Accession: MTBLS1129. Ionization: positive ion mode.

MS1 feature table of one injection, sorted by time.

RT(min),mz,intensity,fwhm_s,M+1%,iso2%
1.72,272.936,4.4e3,3,-,-
1.72,258.979,3.3e3,83,-,-
1.72,157.028,2.1e3,15,-,-
1.72,254.997,5.1e3,9,-,-
1.73,118.122,1.1e4,51,7,-
1.73,274.965,5.5e3,58,-,-
1.73,301.075,2.3e3,5,-,-
1.73,112.006,2.1e3,8,-,-
1.74,271.916,2.8e3,3,-,-
1.74,403.915,2.3e3,14,-,-
1.74,349.981,2.1e3,52,-,-
1.74,173.001,4.0e3,3,-,-
1.74,190.004,2.7e3,103,-,-
1.74,100.548,2.3e3,66,-,-
1.75,255.942,1.1e4,3,-,-
1.75,204.045,4.7e3,60,-,-
1.75,275.987,3.7e3,11,-,-
1.75,420.905,2.0e3,3,-,-
1.75,306.928,1.9e3,53,-,-
1.75,239.966,4.6e3,3,-,-
1.75,291.964,4.3e3,59,-,-
1.75,144.121,3.6e3,52,-,-
1.75,307.905,2.3e3,7,-,-
1.76,108.536,5.6e3,76,-,-
1.76,239.969,4.8e3,3,-,-
1.76,188.057,3.1e3,70,-,-
1.76,266.053,2.2e3,7,-,-
1.76,189.053,2.6e3,46,-,-
1.76,275.073,2.5e3,2,-,-
1.77,259.974,2.3e3,4,-,-
1.78,231.907,4.4e3,16,-,-
1.78,178.997,2.5e3,171,-,-
1.78,250.080,4.1e3,2,16,-
1.78,242.002,2.6e3,2,-,-
1.79,130.016,4.5e3,81,-,-
1.79,137.046,4.5e3,5,-,-
1.80,920.271,4.9e3,3,74,-
1.80,236.986,3.4e3,5,-,-
1.80,301.077,2.2e3,7,-,-
1.80,275.987,3.4e3,3,-,-
1.80,249.918,1.9e3,10,-,-
1.82,239.966,5.3e3,2,-,-
1.82,255.000,4.4e3,5,-,-
1.82,186.037,2.2e3,5,-,-
1.83,218.974,2.9e3,22,-,-
1.83,307.905,1.9e3,2,-,-
1.83,271.916,3.3e3,4,-,-
1.83,241.999,2.9e3,6,-,-
1.84,192.066,2.0e3,3,-,-
1.85,236.989,3.2e3,4,-,-
1.86,282.903,3.1e3,5,-,-
1.86,167.011,1.1e4,22,-,-
1.86,216.089,2.7e3,3,-,-
1.87,239.969,5.1e3,3,-,-
1.87,355.037,4.3e3,2,24,-
1.87,339.068,2.1e3,79,-,-
1.87,136.062,8.5e3,8,-,-
1.87,327.058,4.6e3,2,21,-
1.87,346.034,4.3e3,2,25,-
1.87,124.086,3.9e3,8,-,-
1.87,542.065,3.7e3,2,-,-
1.87,112.050,3.2e3,3,-,-
1.87,653.111,2.6e3,2,-,-
1.87,275.984,2.6e3,3,-,-
1.87,274.090,2.0e3,2,-,-
1.88,152.056,5.6e3,8,-,-
1.88,247.167,4.5e3,4,-,-
1.88,268.103,4.3e3,3,-,-
1.88,252.110,3.5e3,4,-,-
1.88,153.040,3.2e3,2,-,-
1.88,354.031,2.8e3,3,25,-
1.88,425.646,2.4e3,2,42,-
1.88,669.107,2.3e3,3,-,-
1.89,992.293,3.1e3,4,-,-
1.89,479.581,2.2e3,2,-,-
1.89,589.186,2.1e3,2,-,-
1.90,254.161,4.0e3,2,-,-
1.90,263.071,8.3e3,3,14,25
1.90,204.036,6.5e3,2,-,-
1.90,188.064,5.5e3,3,-,-
1.90,245.061,3.8e3,3,-,-
1.90,391.094,2.4e3,2,-,-
1.90,233.552,2.2e3,2,-,-
1.90,410.017,2.2e3,3,-,-
1.91,333.991,1.1e4,3,12,-
1.91,267.029,1.0e4,3,-,-
1.91,369.112,9.7e3,2,20,-
1.91,102.046,6.6e3,2,-,-
1.91,302.001,6.0e3,2,-,-
1.91,91.053,6.0e3,2,9,-
1.91,119.073,5.3e3,3,-,-
1.91,234.059,5.0e3,3,-,-
1.91,352.000,4.3e3,3,14,-
1.91,272.021,4.3e3,2,-,-
1.91,453.065,4.1e3,2,-,-
1.91,93.070,3.9e3,2,-,-
1.91,77.038,3.6e3,3,-,-
1.91,654.096,3.2e3,2,25,-
1.91,210.051,3.2e3,3,-,-
1.91,246.206,3.1e3,3,-,-
